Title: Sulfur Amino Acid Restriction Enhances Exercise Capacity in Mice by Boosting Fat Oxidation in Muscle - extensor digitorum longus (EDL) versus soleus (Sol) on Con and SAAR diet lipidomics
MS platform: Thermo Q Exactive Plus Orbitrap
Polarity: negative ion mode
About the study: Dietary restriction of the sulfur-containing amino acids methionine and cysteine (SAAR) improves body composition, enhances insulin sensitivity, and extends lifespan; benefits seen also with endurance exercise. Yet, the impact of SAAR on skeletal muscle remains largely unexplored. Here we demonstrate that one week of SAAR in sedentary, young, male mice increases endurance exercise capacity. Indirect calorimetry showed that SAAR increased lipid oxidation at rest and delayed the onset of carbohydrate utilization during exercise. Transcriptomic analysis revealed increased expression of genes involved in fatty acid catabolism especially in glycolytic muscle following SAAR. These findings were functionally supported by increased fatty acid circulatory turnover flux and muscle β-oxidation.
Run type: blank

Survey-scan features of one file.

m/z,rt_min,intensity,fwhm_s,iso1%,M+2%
231.879,5.63,1.7e4,8,-,-
553.876,5.63,1.3e4,9,-,-
267.847,5.66,2.0e4,38,-,-
299.829,5.68,4.0e4,54,-,-
303.823,5.68,1.1e4,18,-,-
301.826,5.73,3.2e4,60,-,-
273.832,5.73,3.1e4,62,-,-
208.062,5.73,1.2e4,14,-,-
233.088,5.76,3.0e4,22,-,-
361.224,5.78,1.6e4,30,-,-
311.975,5.78,1.5e4,45,-,-
251.148,5.81,1.7e4,20,-,-
457.209,5.83,1.7e4,38,-,-
300.867,5.83,1.1e4,15,-,-
266.850,5.86,1.4e4,28,-,-
531.245,5.89,2.0e4,32,-,-
462.244,5.89,1.9e4,30,-,-
217.108,5.91,4.3e4,21,-,-
477.198,5.91,1.9e4,14,-,-
331.846,5.91,1.9e4,66,-,-
217.145,5.91,1.4e4,17,-,-
619.298,5.91,1.2e4,11,-,-
225.077,5.94,1.3e4,17,-,-
501.234,5.96,1.9e4,53,-,-
259.082,5.96,1.1e4,11,-,-
589.469,5.99,1.9e4,29,-,-
232.864,5.99,1.9e4,9,-,-
475.291,5.99,1.3e4,11,-,-
432.233,5.99,1.3e4,15,-,-
347.171,5.99,1.2e4,23,-,-
649.490,6.01,1.7e4,15,-,-
395.208,6.01,1.3e4,18,-,-
476.259,6.01,1.2e4,23,-,-
299.007,6.04,4.6e4,39,-,-
413.155,6.04,3.1e4,29,-,-
453.191,6.04,1.5e4,11,-,-
507.281,6.04,1.3e4,14,-,-
301.145,6.06,2.8e4,53,-,-
419.266,6.06,2.0e4,14,-,-
255.695,6.06,1.8e4,18,-,-
325.129,6.06,1.4e4,12,-,-
311.839,6.06,1.4e4,11,-,-
217.108,6.09,3.1e4,80,-,-
529.266,6.09,2.7e4,73,-,-
412.161,6.09,2.4e4,41,-,-
324.180,6.09,2.4e4,12,-,-
469.245,6.09,1.9e4,72,-,-
407.012,6.09,1.9e4,7,-,-
603.449,6.09,1.8e4,18,-,-
490.239,6.09,1.5e4,14,-,-
561.293,6.11,2.6e4,79,-,-
577.288,6.11,2.0e4,50,-,-
264.159,6.11,1.9e4,13,-,-
245.176,6.11,1.5e4,50,-,-
221.118,6.11,1.3e4,10,-,-
249.114,6.14,4.6e4,22,-,-
299.027,6.14,2.4e4,22,-,-
520.285,6.14,1.6e4,24,-,-
313.145,6.14,1.4e4,9,-,-
491.287,6.16,1.7e4,64,-,-
705.299,6.19,2.7e4,25,-,-
401.183,6.19,1.7e4,16,-,-
619.298,6.19,1.7e4,18,-,-
663.324,6.19,1.6e4,25,-,-
575.273,6.19,1.4e4,15,-,-
291.124,6.19,1.3e4,10,-,-
309.135,6.19,1.3e4,26,-,-
603.303,6.21,2.3e4,73,-,-
240.161,6.21,1.5e4,25,-,-
605.282,6.21,1.5e4,27,-,-
207.066,6.21,1.4e4,30,-,-
531.318,6.21,1.4e4,18,-,-
534.301,6.21,1.3e4,7,-,-
545.297,6.24,3.0e4,77,-,-
605.319,6.24,2.4e4,79,-,-
559.277,6.24,2.4e4,70,-,-
463.013,6.24,1.9e4,63,-,-
425.218,6.24,1.7e4,45,-,-
273.171,6.26,4.6e4,64,-,-
345.229,6.26,2.9e4,69,-,-
565.287,6.26,2.3e4,43,-,-
545.261,6.26,2.2e4,65,-,-
343.827,6.26,2.0e4,64,-,-
441.214,6.26,1.7e4,24,-,-
395.208,6.26,1.6e4,9,-,-
225.077,6.26,1.5e4,28,-,-
571.277,6.26,1.4e4,22,-,-
222.077,6.26,1.2e4,10,-,-
517.302,6.29,3.9e4,25,-,-
515.287,6.29,3.3e4,86,-,-
507.245,6.29,1.9e4,10,-,-
661.345,6.29,1.8e4,42,-,-
240.132,6.29,1.3e4,9,-,-
359.878,6.31,3.4e4,75,-,-
617.319,6.31,2.6e4,54,-,-
329.176,6.31,2.4e4,36,-,-
333.800,6.31,2.4e4,114,-,-
543.281,6.31,2.3e4,61,-,-
355.856,6.34,4.1e4,61,36,-
257.689,6.34,2.4e4,37,-,-
219.742,6.34,1.3e4,19,-,-
341.197,6.36,5.2e4,89,-,-
235.098,6.36,4.8e4,69,-,-
254.177,6.36,2.5e4,66,-,-
513.271,6.36,2.5e4,85,-,-
589.288,6.36,2.3e4,60,-,-
381.192,6.36,1.7e4,74,-,-
633.314,6.36,1.6e4,34,-,-
439.234,6.36,1.6e4,30,-,-
483.260,6.36,1.5e4,37,-,-
319.879,6.39,3.9e4,64,-,-
319.827,6.39,3.2e4,262,-,-
335.797,6.39,2.4e4,64,-,-
464.178,6.39,2.0e4,10,-,-
559.313,6.41,3.0e4,66,-,-
573.292,6.41,2.5e4,71,-,-
485.240,6.41,2.3e4,71,-,-
619.335,6.41,1.6e4,41,-,-
330.237,6.41,1.5e4,9,-,-
589.324,6.44,2.9e4,62,-,-
503.287,6.44,2.7e4,83,-,-
437.159,6.44,2.0e4,10,-,-
496.204,6.44,1.6e4,7,-,-
311.839,6.44,1.6e4,18,-,-
518.270,6.44,1.4e4,31,-,-
576.310,6.44,1.3e4,34,-,-
357.853,6.46,5.2e4,54,-,-
256.192,6.46,4.6e4,13,-,-
341.830,6.46,3.2e4,66,-,-
469.185,6.46,3.1e4,12,-,-
321.876,6.46,2.6e4,55,-,-
551.271,6.46,2.3e4,19,-,-
216.132,6.46,2.1e4,42,-,-
554.246,6.46,1.9e4,9,-,-
527.286,6.46,1.9e4,31,-,-
313.837,6.46,1.7e4,55,-,-
259.083,6.46,1.6e4,27,-,-
341.180,6.49,2.9e4,43,-,-
270.171,6.49,2.7e4,9,-,-
483.042,6.49,2.2e4,13,-,-
511.232,6.49,2.0e4,21,-,-
359.850,6.49,2.0e4,27,-,-
206.057,6.49,1.6e4,24,-,-
226.181,6.49,1.5e4,25,-,-
305.140,6.51,2.7e4,63,-,-
316.833,6.51,2.4e4,81,-,-
518.013,6.51,2.4e4,19,-,-
301.817,6.51,1.9e4,63,-,-
547.312,6.51,1.9e4,58,-,-
217.145,6.51,1.9e4,43,-,-
398.032,6.51,1.8e4,18,-,-
647.329,6.51,1.8e4,76,-,-
272.195,6.51,1.6e4,13,-,-
538.251,6.51,1.6e4,12,-,-
321.135,6.51,1.4e4,21,-,-
793.383,6.53,5.3e4,16,44,-
268.192,6.53,2.5e4,45,-,-
257.953,6.53,2.3e4,51,-,-
219.950,6.53,1.9e4,15,-,-
226.145,6.53,1.7e4,9,-,-
298.823,6.53,1.7e4,43,-,-
647.366,6.53,1.5e4,19,-,-
431.266,6.53,1.4e4,16,-,-
587.308,6.56,2.7e4,68,-,-
453.250,6.56,1.7e4,55,-,-
335.150,6.56,1.6e4,15,-,-
280.156,6.56,1.6e4,15,-,-
331.140,6.56,1.4e4,16,-,-
549.292,6.58,5.4e4,24,-,-
607.334,6.58,2.2e4,54,-,-
285.126,6.58,2.2e4,40,-,-
220.873,6.58,2.2e4,73,-,-
358.187,6.58,1.9e4,6,-,-
251.093,6.58,1.8e4,28,-,-
603.339,6.58,1.6e4,40,-,-
663.360,6.58,1.5e4,27,-,-
339.164,6.58,1.4e4,12,-,-
287.187,6.61,4.9e4,50,-,-
520.010,6.61,2.1e4,19,-,-
557.298,6.61,2.0e4,64,-,-
487.292,6.61,1.9e4,56,-,-
210.150,6.61,1.4e4,16,-,-
533.297,6.63,5.4e4,43,37,-
575.308,6.63,4.9e4,59,-,-
411.239,6.63,2.7e4,85,-,-
355.196,6.63,2.6e4,21,-,-
475.292,6.63,1.7e4,43,-,-
429.125,6.63,1.7e4,12,-,-
256.164,6.63,1.5e4,18,-,-
355.213,6.66,4.6e4,62,-,-
211.036,6.66,3.2e4,49,-,-
633.350,6.66,2.1e4,41,-,-
316.879,6.66,1.8e4,12,-,-
645.350,6.66,1.8e4,36,-,-
594.278,6.66,1.8e4,19,-,-
327.164,6.66,1.5e4,10,-,-
412.162,6.66,1.3e4,15,-,-
477.236,6.68,5.7e4,7,-,-
631.335,6.68,2.1e4,68,-,-
665.339,6.68,1.6e4,33,-,-
599.401,6.68,1.4e4,31,-,-
295.192,6.71,3.3e4,51,-,-
571.313,6.71,2.1e4,53,-,-
326.143,6.71,1.9e4,13,-,-
357.229,6.73,4.2e4,75,-,-
591.339,6.73,3.4e4,22,-,-
601.324,6.73,2.9e4,32,-,-
369.980,6.73,1.8e4,15,-,-
587.344,6.73,1.7e4,34,-,-
265.108,6.76,2.1e4,72,-,-
370.022,6.76,2.1e4,10,-,-
365.197,6.76,1.9e4,32,-,-
311.151,6.78,5.5e4,66,-,-
657.444,6.78,4.7e4,28,-,-
368.025,6.78,2.6e4,18,-,-
573.329,6.78,2.5e4,62,-,-
257.687,6.78,2.1e4,44,-,-
578.071,6.78,2.1e4,21,-,-
257.948,6.78,1.8e4,19,-,-
373.046,6.81,4.3e4,15,-,-
279.126,6.81,3.7e4,29,-,-
369.229,6.81,3.7e4,59,-,-
343.045,6.81,3.2e4,9,-,-
497.217,6.81,2.1e4,25,-,-
580.068,6.81,1.9e4,21,-,-
541.302,6.81,1.9e4,40,-,-
497.276,6.81,1.7e4,48,-,-
629.356,6.81,1.6e4,10,-,-
399.239,6.83,4.4e4,71,-,-
275.129,6.83,4.1e4,16,-,-
329.197,6.83,4.0e4,54,-,-
463.234,6.83,3.8e4,35,-,-
457.281,6.83,3.6e4,62,-,-
669.444,6.83,3.5e4,16,-,-
401.255,6.83,2.8e4,82,-,-
515.323,6.83,2.3e4,72,-,-
615.340,6.83,1.9e4,28,-,-
291.124,6.83,1.9e4,43,-,-
314.928,6.83,1.4e4,12,-,-
591.303,6.85,4.9e4,58,34,-
585.328,6.85,1.8e4,26,-,-
228.132,6.85,1.6e4,10,-,-
341.985,6.88,4.0e4,26,-,-
539.229,6.88,2.6e4,23,-,-
469.281,6.88,2.4e4,58,-,-
221.118,6.88,2.4e4,49,-,-
359.244,6.88,2.1e4,42,-,-
259.192,6.88,2.0e4,74,-,-
569.333,6.88,1.5e4,10,-,-
267.160,6.90,5.3e4,65,-,-
385.260,6.90,4.7e4,66,-,-
439.271,6.90,2.8e4,39,-,-
659.326,6.90,2.4e4,26,-,-
425.255,6.90,2.2e4,45,-,-
695.301,6.90,2.1e4,10,-,-
351.182,6.90,1.8e4,46,-,-
235.122,6.93,3.6e4,32,-,-
413.255,6.93,3.4e4,62,-,-
499.292,6.93,2.8e4,69,-,-
649.345,6.93,2.7e4,60,-,-
513.307,6.93,2.6e4,51,-,-
381.229,6.93,2.5e4,102,-,-
352.213,6.93,2.1e4,20,-,-
289.145,6.93,1.9e4,36,-,-
607.298,6.95,3.7e4,16,-,-
319.155,6.95,2.8e4,33,-,-
223.171,6.95,2.5e4,26,-,-
718.461,6.95,2.0e4,7,-,-
231.160,6.95,2.0e4,35,-,-
775.371,6.97,5.2e4,13,47,-
471.297,6.97,3.2e4,56,-,-
295.138,6.97,2.8e4,25,-,-
485.276,6.97,2.5e4,80,-,-
387.239,6.97,2.3e4,69,-,-
501.308,6.97,2.2e4,72,-,-
631.370,6.97,1.4e4,13,-,-
519.260,7.00,5.3e4,17,-,-
367.249,7.00,5.0e4,52,-,-
383.244,7.00,4.6e4,66,-,-
470.012,7.00,4.5e4,17,-,-
415.271,7.00,2.6e4,67,-,-
483.296,7.00,2.6e4,60,-,-
391.175,7.00,2.5e4,26,-,-
423.276,7.00,2.1e4,48,-,-
512.960,7.00,2.1e4,6,-,-
380.281,7.00,2.0e4,10,-,-
237.077,7.00,1.9e4,80,-,-
278.148,7.00,1.9e4,22,-,-
365.234,7.00,1.8e4,20,-,-
349.203,7.00,1.8e4,39,-,-
571.349,7.00,1.7e4,16,-,-
628.068,7.00,1.7e4,7,-,-
472.009,7.02,4.2e4,17,-,-
402.006,7.02,3.6e4,17,-,-
391.978,7.02,3.5e4,19,-,-
321.208,7.02,3.3e4,60,-,-
485.312,7.02,3.0e4,68,-,-
528.225,7.02,2.9e4,14,-,-
727.486,7.02,2.8e4,9,-,-
372.166,7.02,2.4e4,13,-,-
395.244,7.02,2.4e4,88,-,-
557.333,7.02,2.3e4,54,-,-
511.291,7.02,2.1e4,23,-,-
409.260,7.02,1.9e4,47,-,-
511.234,7.05,4.5e4,14,-,-
497.312,7.05,2.8e4,51,-,-
529.302,7.05,2.5e4,78,-,-
527.323,7.05,2.4e4,63,-,-
233.119,7.05,2.3e4,86,-,-
453.286,7.05,2.1e4,50,-,-
259.083,7.05,2.0e4,161,-,-
459.297,7.05,2.0e4,31,-,-
330.237,7.05,1.9e4,26,-,-
477.235,7.05,1.8e4,6,-,-
555.318,7.05,1.7e4,31,-,-
425.291,7.07,4.6e4,48,-,-
397.260,7.07,4.6e4,58,-,-
427.270,7.07,3.7e4,45,-,-
205.123,7.07,3.1e4,49,-,-
247.134,7.07,3.0e4,48,-,-
323.150,7.07,2.9e4,93,-,-
328.222,7.07,2.8e4,61,-,-
293.019,7.07,2.7e4,13,-,-
387.276,7.07,2.3e4,39,-,-
761.356,7.07,2.2e4,9,-,-
529.338,7.07,2.1e4,10,-,-
347.187,7.07,1.9e4,14,-,-
219.103,7.09,4.5e4,29,-,-
585.288,7.09,3.8e4,12,-,-
311.975,7.09,3.7e4,26,-,-
331.249,7.09,3.4e4,26,-,-
351.135,7.09,2.9e4,16,-,-
261.150,7.09,2.7e4,52,-,-
245.176,7.09,2.3e4,26,-,-
835.428,7.12,5.5e4,12,61,-
378.154,7.12,4.1e4,20,-,-
373.260,7.12,2.6e4,36,-,-
393.102,7.12,2.5e4,15,-,-
212.138,7.12,2.3e4,77,-,-
355.195,7.12,1.8e4,9,-,-
211.171,7.12,1.7e4,41,-,-
333.208,7.12,1.6e4,19,-,-
420.038,7.14,3.7e4,20,-,-
429.286,7.14,3.1e4,42,-,-
457.183,7.14,3.0e4,16,-,-
525.343,7.14,2.5e4,38,-,-
341.281,7.14,2.3e4,12,-,-
541.338,7.14,2.1e4,41,-,-
569.254,7.14,2.0e4,9,-,-
418.041,7.17,5.1e4,22,-,-
356.172,7.17,4.8e4,19,-,-
329.153,7.17,3.4e4,17,-,-
499.328,7.17,3.1e4,44,-,-
407.169,7.17,2.7e4,16,-,-
335.797,7.17,2.5e4,52,-,-
481.317,7.17,2.2e4,51,-,-
329.176,7.17,2.2e4,29,-,-
511.328,7.17,2.1e4,45,-,-
231.124,7.17,1.8e4,10,-,-
253.083,7.17,1.7e4,15,-,-
531.317,7.17,1.3e4,10,-,-
362.292,7.19,4.6e4,13,-,-
353.233,7.19,4.0e4,67,-,-
323.106,7.19,3.8e4,10,-,-
457.318,7.19,2.9e4,48,-,-
222.830,7.19,2.6e4,115,-,-
208.106,7.19,2.5e4,29,-,-
443.302,7.19,2.4e4,64,-,-
301.817,7.19,1.8e4,35,-,-
471.333,7.22,3.6e4,29,-,-
404.150,7.22,3.5e4,16,-,-
371.066,7.22,3.5e4,12,-,-
551.307,7.22,3.0e4,12,-,-
335.223,7.22,2.6e4,49,-,-
461.160,7.22,2.4e4,17,-,-
242.148,7.22,2.4e4,70,-,-
831.569,7.22,2.0e4,9,-,-
437.291,7.22,2.0e4,28,-,-
257.953,7.22,1.9e4,44,-,-
528.071,7.22,1.6e4,9,-,-
469.317,7.24,3.6e4,47,-,-
401.986,7.24,2.5e4,6,-,-
447.064,7.24,2.4e4,10,-,-
495.381,7.24,2.1e4,7,-,-
382.131,7.26,5.2e4,16,-,-
311.187,7.26,5.2e4,9,-,-
355.112,7.26,4.1e4,15,-,-
428.338,7.26,1.6e4,13,-,-
413.328,7.26,1.6e4,9,-,-
539.359,7.26,1.3e4,7,-,-
413.291,7.29,5.4e4,36,-,-
439.307,7.29,3.8e4,51,-,-
337.239,7.29,3.8e4,35,-,-
455.302,7.29,3.5e4,52,-,-
467.244,7.29,3.0e4,12,-,-
513.343,7.29,2.8e4,52,-,-
279.857,7.29,2.0e4,167,-,-
555.354,7.29,2.0e4,39,-,-
225.186,7.29,1.8e4,13,-,-
264.132,7.31,2.8e4,13,-,-
